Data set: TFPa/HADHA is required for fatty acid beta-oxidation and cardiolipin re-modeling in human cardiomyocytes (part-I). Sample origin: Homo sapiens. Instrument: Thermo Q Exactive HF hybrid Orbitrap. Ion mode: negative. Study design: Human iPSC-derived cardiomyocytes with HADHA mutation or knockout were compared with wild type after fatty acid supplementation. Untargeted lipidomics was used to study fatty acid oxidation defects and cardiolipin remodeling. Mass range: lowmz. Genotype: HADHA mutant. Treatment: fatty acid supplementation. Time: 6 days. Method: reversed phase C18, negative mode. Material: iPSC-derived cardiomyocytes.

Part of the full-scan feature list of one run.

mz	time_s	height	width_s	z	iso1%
212.0214	152	4.2e5	2	-	-
105.0446	152	1.3e5	24	-	-
212.1305	153	7.4e5	11	-	-
130.0399	153	4.5e5	48	-	-
211.2290	153	1.3e5	7	-	-
465.3226	153	1.2e5	4	-	-
208.3501	153	1.4e5	3	-	-
439.3069	153	1.7e5	3	1	36
212.0557	154	2.5e5	7	-	-
391.2630	154	2.2e5	4	1	16
222.9364	154	1.6e5	26	-	-
212.0967	154	1.4e5	12	-	-
212.9272	154	1.3e5	7	-	-
401.2909	154	6.2e5	4	1	28
107.0239	155	2.3e5	43	-	-
270.2520	155	1.3e5	8	-	-
201.0249	156	2.5e5	51	-	-
319.2643	157	1.8e5	3	-	-
431.1929	157	1.2e5	5	-	-
115.9195	157	7.0e5	6	-	-
134.8935	157	5.4e5	29	-	-
269.2487	157	6.6e5	8	-	-
119.9458	158	5.5e5	7	-	-
243.9531	158	2.7e5	26	-	-
143.9904	158	2.4e5	19	-	-
212.0206	160	6.3e5	4	-	-
127.0001	160	8.1e5	10	-	-
119.9458	160	4.9e5	13	-	-
118.0399	160	4.8e5	20	-	-
171.1018	160	1.1e5	18	-	-
307.2644	161	1.1e6	4	1	22
122.0348	161	2.2e5	5	-	-
212.0162	162	6.7e5	3	1	10
401.2910	162	2.9e5	3	1	27
109.0395	163	3.8e5	145	-	-
212.0196	164	6.5e5	3	-	-
465.3044	164	1.5e5	4	1	38
212.1336	165	6.0e5	5	1	10
242.1760	166	9.2e5	4	1	13
157.1224	166	6.7e5	4	1	13
133.0396	166	1.4e5	14	-	-
212.0163	166	7.2e5	4	-	-
308.2678	167	2.1e5	4	-	-
127.0001	167	7.5e5	4	-	-
239.0595	168	9.6e5	4	-	-
313.0786	168	3.5e5	3	1	22
223.0279	168	2.7e5	3	-	-
240.0588	168	1.3e5	3	-	-
143.9904	169	1.9e5	20	-	-
146.0237	169	1.3e5	2	-	-
379.2619	170	9.6e5	3	1	28
127.0001	170	8.4e5	2	-	-
395.2954	171	1.7e5	3	-	-
473.3062	173	8.5e5	3	1	34
121.9429	173	2.1e5	30	-	-
119.9458	174	5.3e5	14	-	-
144.0556	174	3.2e5	19	-	-
145.0509	174	1.8e5	11	-	-
116.0242	175	2.2e5	24	-	-
139.0059	175	1.9e5	8	-	-
295.2642	175	1.6e5	5	-	-
121.0283	175	1.2e5	17	-	-
115.9195	175	1.1e6	9	-	-
157.1224	175	9.7e5	3	1	12
212.1280	175	5.3e5	11	-	-
202.9868	175	2.8e5	50	-	-
232.9652	175	1.3e5	4	-	-
287.9944	175	1.3e5	3	-	-
188.9709	175	1.2e5	7	-	-
230.0488	176	2.2e5	12	-	-
212.9265	176	2.1e5	1	-	-
299.0061	176	1.5e5	4	-	-
212.1004	176	1.4e5	16	-	-
470.1980	176	1.4e5	4	-	-
302.0885	176	1.3e5	4	-	-
316.1041	176	1.2e5	10	-	-
344.1356	176	4.4e5	4	-	-
293.1758	176	4.1e5	4	-	-
139.0058	176	3.4e5	2	-	-
122.0348	176	3.4e5	24	-	-
328.9844	176	2.1e5	2	-	-
443.2106	176	1.7e5	3	-	-
215.8963	176	1.5e5	10	-	-
141.0522	176	1.4e5	4	-	-
449.3124	177	5.3e5	4	1	38
181.0086	177	2.8e5	3	-	-
112.9844	177	2.8e5	23	-	-
492.3619	177	2.4e5	3	-	-
395.2651	177	1.7e5	5	-	-
286.9740	177	1.6e5	2	-	-
212.1313	177	7.9e5	19	-	-
212.0933	177	2.6e5	8	-	-
220.0198	177	2.3e5	4	-	-
270.9427	177	1.5e5	3	-	-
132.0192	178	5.6e5	36	-	-
144.0556	178	3.4e5	10	-	-
118.0035	178	1.8e5	37	-	-
156.0558	178	1.7e5	50	-	-
223.0197	179	1.3e5	7	-	-
120.0555	179	4.7e5	87	-	-
373.2961	179	4.4e5	3	1	29
116.9333	180	1.5e5	17	-	-
143.9145	180	1.4e5	8	-	-
211.2275	180	1.6e5	4	-	-
215.9002	180	1.1e5	5	-	-
208.3498	180	1.1e5	4	-	-
381.3375	181	1.8e5	4	1	22
243.9531	181	2.0e5	6	-	-
415.2835	181	1.3e5	2	-	-
212.0155	182	5.9e5	4	1	14
212.0525	182	1.4e5	5	-	-
212.0967	183	1.5e5	5	-	-
115.9195	183	9.0e5	3	-	-
141.0001	183	4.8e5	23	-	-
208.3532	183	1.4e5	10	-	-
467.3378	184	4.3e5	3	1	28
453.3222	184	1.9e5	3	1	22
301.2537	184	1.6e5	2	-	-
134.8935	184	4.7e5	8	-	-
119.0239	184	2.5e5	113	-	-
136.8906	184	1.4e5	5	-	-
393.2843	185	2.4e5	9	-	-
148.0506	185	1.7e5	10	-	-
342.3012	185	1.6e5	3	-	-
328.9840	185	1.5e5	3	-	-
276.8744	185	1.1e5	2	-	-
127.0001	185	9.0e5	8	-	-
399.3117	185	3.4e5	3	-	-
102.9308	185	2.8e5	8	-	-
135.0348	185	1.7e5	50	-	-
287.9943	185	1.6e5	8	-	-
181.0086	185	1.6e5	7	-	-
114.9329	185	1.5e5	4	-	-
316.1040	185	1.5e5	4	-	-
269.0883	185	1.4e5	12	-	-
507.3758	185	1.3e5	3	-	-
302.0885	185	1.3e5	4	-	-
160.9786	185	1.2e5	2	-	-
282.2523	186	1.8e5	7	-	-
420.3226	186	1.7e5	3	-	-
166.0319	186	1.3e5	2	-	-
515.3509	186	5.4e5	4	-	-
405.2598	186	3.0e5	3	-	-
508.3494	186	2.6e5	4	-	-
431.1925	186	2.4e5	4	-	-
212.9257	186	2.0e5	3	-	-
222.0168	186	1.6e5	6	-	-
139.0059	186	8.9e5	4	-	-
156.9800	186	6.5e5	8	-	-
383.1894	186	4.8e5	2	-	-
277.5259	186	4.6e5	3	-	-
339.1998	186	3.9e5	4	-	-
323.2565	186	2.0e5	3	-	-
325.1843	187	9.0e5	3	1	21
212.1337	187	5.9e5	4	-	-
220.0197	187	5.0e5	4	-	-
293.1762	187	9.7e5	3	-	-
481.3306	187	9.5e5	3	-	-
289.1777	187	9.5e5	4	-	-
464.3308	187	8.1e5	3	-	-
381.3122	187	6.6e5	2	-	-
311.1688	187	5.9e5	4	-	-
729.6267	187	5.6e5	2	-	-
483.3279	187	4.9e5	2	-	-
402.3128	187	4.8e5	3	-	-
529.2742	187	4.4e5	3	-	-
423.2261	187	4.2e5	4	-	-
114.3292	187	3.9e5	3	-	-
687.5791	187	2.5e5	3	-	-
441.2536	187	2.4e5	3	-	-
439.2838	187	2.1e5	4	-	-
434.3387	187	2.0e5	4	-	-
343.2856	187	1.6e5	2	-	-
479.3740	187	1.6e5	4	-	-
516.3545	188	2.2e5	3	-	-
212.1293	188	8.0e5	5	-	-
344.1354	188	4.9e5	8	-	-
159.9780	188	4.4e5	7	-	-
160.9729	189	2.9e5	9	-	-
105.0446	189	1.4e5	2	-	-
148.0506	190	1.8e5	52	-	-
405.3037	190	1.5e5	2	-	-
525.4163	191	3.2e5	2	-	-
511.4004	191	1.8e5	2	-	-
447.3848	191	1.6e5	2	-	-
528.3909	191	1.6e5	2	-	-
118.9683	191	1.1e5	6	-	-
501.3724	192	1.8e5	3	-	-
143.9145	192	1.2e5	4	-	-
127.0001	192	8.9e5	2	1	3
479.3743	192	2.4e5	2	1	16
212.0159	193	7.0e5	6	-	-
212.9258	193	2.0e5	7	-	-
111.0188	193	1.2e5	7	-	-
208.3535	193	1.4e5	3	-	-
215.8963	193	1.4e5	6	-	-
477.3587	194	2.5e5	2	1	36
212.1002	194	1.2e5	7	-	-
118.0399	194	5.0e5	28	-	-
212.0557	194	2.3e5	10	-	-
